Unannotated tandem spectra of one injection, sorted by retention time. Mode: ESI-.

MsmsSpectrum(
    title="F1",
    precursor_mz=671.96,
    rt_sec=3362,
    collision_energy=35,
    peaks=[(659.64, 29), (654.85, 21), (653.84, 50), (651.88, 11), (648.66, 9), (644.84, 83), (643.63, 34), (629.05, 15), (626.36, 5), (625.71, 100), (614.52, 5), (606.88, 39), (603.67, 23), (575.07, 9), (569.06, 10), (558.49, 15), (556.37, 7), (542.24, 37), (538.39, 12), (508.92, 20), (395.12, 34), (327.12, 9)]
)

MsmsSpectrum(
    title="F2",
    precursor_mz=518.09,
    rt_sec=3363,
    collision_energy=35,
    peaks=[(508.93, 13), (499.97, 100), (498.50, 4), (488.61, 59), (482.27, 56), (474.11, 29), (472.13, 17), (471.38, 38), (458.77, 7), (457.21, 18), (456.42, 8), (455.56, 15), (454.28, 5), (446.47, 15), (426.42, 7), (424.94, 10), (409.34, 11), (406.08, 18), (391.33, 9), (390.26, 9), (337.42, 6), (332.03, 6), (296.18, 5), (290.48, 10), (282.96, 6), (261.17, 6), (228.06, 6)]
)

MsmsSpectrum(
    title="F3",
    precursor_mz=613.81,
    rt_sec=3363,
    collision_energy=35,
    peaks=[(596.91, 24), (595.85, 100), (594.93, 42), (592.38, 15), (591.54, 49), (590.13, 30), (586.41, 15), (578.16, 12), (569.47, 25), (567.39, 8), (565.10, 19), (564.18, 11), (555.63, 29), (545.21, 20), (538.41, 9), (525.72, 17), (517.28, 21), (516.17, 14), (511.02, 8), (501.51, 14), (499.67, 9), (491.21, 21), (455.35, 20), (430.17, 9), (313.08, 8), (311.07, 8), (309.46, 23), (221.28, 14)]
)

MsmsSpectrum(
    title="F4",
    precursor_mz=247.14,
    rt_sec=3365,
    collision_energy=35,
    peaks=[(229.19, 100)]
)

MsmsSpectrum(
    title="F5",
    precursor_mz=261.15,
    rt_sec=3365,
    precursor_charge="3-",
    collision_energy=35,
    peaks=[(243.11, 100), (217.00, 8), (214.93, 6)]
)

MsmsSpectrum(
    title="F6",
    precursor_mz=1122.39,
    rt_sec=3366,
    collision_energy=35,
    peaks=[(1106.79, 47), (1103.51, 62), (944.36, 100)]
)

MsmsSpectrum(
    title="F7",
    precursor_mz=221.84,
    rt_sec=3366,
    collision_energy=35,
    peaks=[(221.72, 16), (204.90, 15), (203.85, 100), (203.21, 25), (193.02, 5), (192.31, 5), (179.23, 29), (177.78, 6), (176.17, 12), (163.20, 14), (138.96, 10), (135.96, 5), (118.88, 5), (108.90, 5), (96.85, 5), (95.25, 12)]
)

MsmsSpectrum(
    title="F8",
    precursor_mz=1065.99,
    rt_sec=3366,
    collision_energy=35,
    peaks=[(1048.56, 8), (1038.73, 13), (906.21, 100)]
)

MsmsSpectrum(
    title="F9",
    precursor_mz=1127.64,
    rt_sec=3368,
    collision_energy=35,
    peaks=[(1124.26, 5), (1064.62, 100)]
)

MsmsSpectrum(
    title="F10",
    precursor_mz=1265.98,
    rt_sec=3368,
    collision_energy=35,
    peaks=[(1106.21, 100)]
)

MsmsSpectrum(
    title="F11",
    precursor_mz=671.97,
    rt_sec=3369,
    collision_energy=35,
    peaks=[(662.96, 19), (658.80, 69), (657.42, 49), (655.72, 6), (654.21, 100), (653.37, 14), (641.80, 30), (637.58, 13), (636.12, 72), (632.75, 20), (631.30, 46), (625.30, 14), (608.28, 11), (583.35, 38), (575.27, 15), (511.34, 96), (508.14, 13), (454.13, 21), (339.29, 9), (255.61, 30)]
)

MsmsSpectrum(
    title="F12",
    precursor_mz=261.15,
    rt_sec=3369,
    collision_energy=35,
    peaks=[(243.18, 100), (214.94, 4)]
)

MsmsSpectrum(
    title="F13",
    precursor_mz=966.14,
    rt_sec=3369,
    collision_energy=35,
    peaks=[(922.05, 28), (892.28, 31), (806.11, 100), (738.01, 45)]
)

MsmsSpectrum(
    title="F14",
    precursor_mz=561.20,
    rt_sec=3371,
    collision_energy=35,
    peaks=[(552.93, 14), (551.53, 27), (545.93, 14), (544.59, 4), (543.33, 100), (542.43, 25), (525.85, 6), (523.45, 6), (515.34, 19), (514.64, 9), (502.06, 9), (488.68, 6), (487.18, 8), (477.21, 8), (472.86, 9), (469.17, 17), (465.98, 6), (459.39, 7), (457.32, 5), (407.03, 6), (376.42, 8), (332.23, 4), (301.07, 5), (295.04, 9), (255.60, 7), (202.94, 6)]
)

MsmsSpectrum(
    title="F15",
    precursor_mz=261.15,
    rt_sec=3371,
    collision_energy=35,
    peaks=[(243.10, 100)]
)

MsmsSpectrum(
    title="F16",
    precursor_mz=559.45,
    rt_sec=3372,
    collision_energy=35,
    peaks=[(550.98, 7), (549.91, 14), (541.98, 21), (540.99, 100), (538.97, 9), (527.03, 5), (522.94, 16), (515.60, 10), (514.76, 8), (513.92, 9), (513.23, 53), (501.00, 17), (499.21, 13), (497.65, 7), (496.98, 5), (491.25, 5), (484.88, 13), (440.82, 6), (432.00, 10), (414.66, 4), (387.20, 4), (367.13, 32), (345.39, 8), (290.06, 9), (243.18, 8), (177.08, 8)]
)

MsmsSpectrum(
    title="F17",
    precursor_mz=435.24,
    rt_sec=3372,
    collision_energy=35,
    peaks=[(418.20, 34), (417.06, 100), (400.31, 11), (398.85, 6), (397.10, 5), (394.28, 7), (393.35, 15), (391.69, 35), (390.72, 37), (389.22, 100), (379.30, 12), (372.16, 15), (367.10, 21), (354.91, 14), (353.06, 30), (346.85, 7), (339.40, 20), (321.90, 26), (314.36, 9), (305.16, 15), (285.39, 6), (281.27, 6), (269.30, 6), (266.10, 32), (222.86, 7), (219.00, 21), (203.54, 5), (167.22, 5)]
)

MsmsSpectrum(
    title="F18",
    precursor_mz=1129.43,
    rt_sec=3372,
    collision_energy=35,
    peaks=[(1086.67, 90), (1043.14, 25), (1017.26, 73), (943.04, 100)]
)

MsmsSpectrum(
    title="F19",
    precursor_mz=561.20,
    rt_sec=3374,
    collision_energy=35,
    peaks=[(561.10, 49), (552.36, 7), (544.01, 13), (543.18, 66), (542.47, 41), (538.20, 21), (533.91, 12), (532.32, 43), (529.45, 9), (525.92, 49), (525.02, 12), (517.37, 11), (514.89, 100), (499.50, 9), (497.11, 33), (489.50, 13), (487.07, 6), (476.89, 22), (473.35, 45), (447.09, 25), (425.03, 6), (414.93, 20), (377.10, 28), (353.28, 9), (347.95, 29), (312.31, 10), (255.65, 12), (242.22, 8)]
)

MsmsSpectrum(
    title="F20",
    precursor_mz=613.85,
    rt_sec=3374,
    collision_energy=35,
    peaks=[(605.03, 51), (597.10, 20), (596.36, 44), (595.39, 100), (594.49, 15), (590.51, 5), (578.21, 7), (577.38, 51), (568.78, 47), (567.91, 80), (567.07, 33), (566.32, 30), (563.27, 15), (555.26, 5), (550.57, 8), (549.79, 10), (527.12, 10), (521.04, 20), (518.70, 25), (513.07, 17), (495.08, 8), (468.07, 15), (443.28, 11), (431.16, 29), (387.45, 12), (377.92, 38), (373.07, 14)]
)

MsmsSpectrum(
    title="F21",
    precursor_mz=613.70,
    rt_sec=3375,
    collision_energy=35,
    peaks=[(605.45, 9), (595.73, 43), (595.02, 100), (590.72, 40), (582.49, 41), (579.91, 9), (575.16, 22), (569.16, 17), (566.82, 75), (559.75, 8), (558.96, 9), (553.25, 28), (549.46, 10), (538.76, 21), (529.05, 49), (527.95, 25), (518.08, 29), (517.05, 10), (512.18, 28), (483.93, 9), (482.23, 30), (445.63, 8), (413.12, 16), (412.40, 10), (327.96, 13), (327.23, 12), (292.85, 44), (217.33, 46)]
)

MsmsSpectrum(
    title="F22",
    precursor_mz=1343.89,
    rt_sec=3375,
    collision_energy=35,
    peaks=[(1288.85, 100)]
)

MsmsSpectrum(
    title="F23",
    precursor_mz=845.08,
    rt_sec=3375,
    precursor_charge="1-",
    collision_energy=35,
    peaks=[(826.51, 100), (807.43, 11), (798.87, 7), (796.03, 13), (788.17, 26), (781.03, 22), (748.63, 8), (634.66, 17), (575.01, 12), (507.05, 27)]
)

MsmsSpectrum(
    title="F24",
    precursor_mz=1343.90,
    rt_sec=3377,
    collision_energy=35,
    peaks=[(1325.53, 100), (1281.72, 69), (1046.83, 44)]
)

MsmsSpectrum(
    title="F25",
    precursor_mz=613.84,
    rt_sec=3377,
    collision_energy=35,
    peaks=[(614.09, 33), (605.53, 30), (604.57, 20), (603.97, 46), (598.56, 6), (596.75, 7), (595.78, 62), (592.19, 29), (577.05, 12), (569.95, 47), (568.94, 26), (568.29, 100), (567.31, 38), (554.47, 23), (549.87, 4), (545.77, 16), (544.97, 14), (522.95, 4), (521.24, 12), (489.90, 8), (456.19, 4), (440.17, 11), (304.98, 7), (242.17, 7)]
)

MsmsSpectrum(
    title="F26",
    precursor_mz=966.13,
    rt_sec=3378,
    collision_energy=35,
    peaks=[(956.39, 5), (951.11, 39), (947.93, 10), (922.69, 15), (883.47, 10), (806.04, 100)]
)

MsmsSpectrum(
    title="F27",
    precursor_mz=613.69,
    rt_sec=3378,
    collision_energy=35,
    peaks=[(604.86, 69), (604.15, 25), (596.11, 52), (595.39, 100), (592.03, 14), (590.87, 21), (589.74, 41), (585.60, 22), (578.31, 42), (570.29, 33), (568.15, 19), (567.32, 24), (555.68, 9), (554.51, 8), (553.79, 29), (546.34, 33), (534.43, 7), (533.12, 12), (525.78, 21), (510.77, 16), (495.36, 6), (468.01, 14), (441.46, 31), (429.10, 5), (385.39, 7), (353.12, 7), (339.20, 8), (238.90, 4)]
)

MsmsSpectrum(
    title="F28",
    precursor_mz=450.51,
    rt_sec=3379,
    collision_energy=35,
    peaks=[(435.06, 17), (433.05, 57), (431.97, 38), (415.70, 15), (414.31, 100), (407.03, 16), (405.73, 27), (405.03, 37), (404.35, 46), (396.81, 4), (394.12, 8), (392.49, 17), (388.42, 7), (386.82, 13), (379.16, 9), (378.05, 12), (376.95, 13), (364.27, 10), (362.22, 10), (361.60, 6), (354.04, 8), (340.39, 5), (323.11, 9), (321.24, 6), (304.90, 7), (273.29, 10), (190.17, 13), (177.11, 7)]
)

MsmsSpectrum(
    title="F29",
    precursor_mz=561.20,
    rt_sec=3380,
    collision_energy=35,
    peaks=[(560.89, 14), (552.05, 51), (545.48, 14), (544.04, 6), (542.90, 100), (533.42, 15), (531.11, 4), (523.22, 9), (516.95, 9), (515.81, 10), (514.94, 47), (502.62, 13), (497.44, 7), (493.87, 6), (487.48, 13), (465.06, 13), (462.70, 21), (458.66, 11), (431.54, 10), (415.16, 9), (375.09, 4), (356.89, 4), (271.00, 5)]
)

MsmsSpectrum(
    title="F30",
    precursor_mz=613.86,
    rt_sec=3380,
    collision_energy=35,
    peaks=[(613.83, 31), (598.75, 10), (595.52, 75), (591.76, 43), (577.98, 19), (575.05, 16), (569.70, 34), (567.35, 100), (559.16, 13), (557.14, 62), (551.88, 17), (549.22, 16), (541.10, 40), (534.14, 11), (529.10, 8), (526.01, 41), (521.31, 24), (518.31, 48), (500.37, 15), (490.13, 18), (482.30, 10), (465.34, 18), (441.27, 10), (397.09, 22), (395.96, 10), (387.27, 21), (361.10, 30), (274.84, 46)]
)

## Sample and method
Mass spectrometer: LTQ-FT (Thermo Fisher Scientific)
This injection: blank injection
Dataset: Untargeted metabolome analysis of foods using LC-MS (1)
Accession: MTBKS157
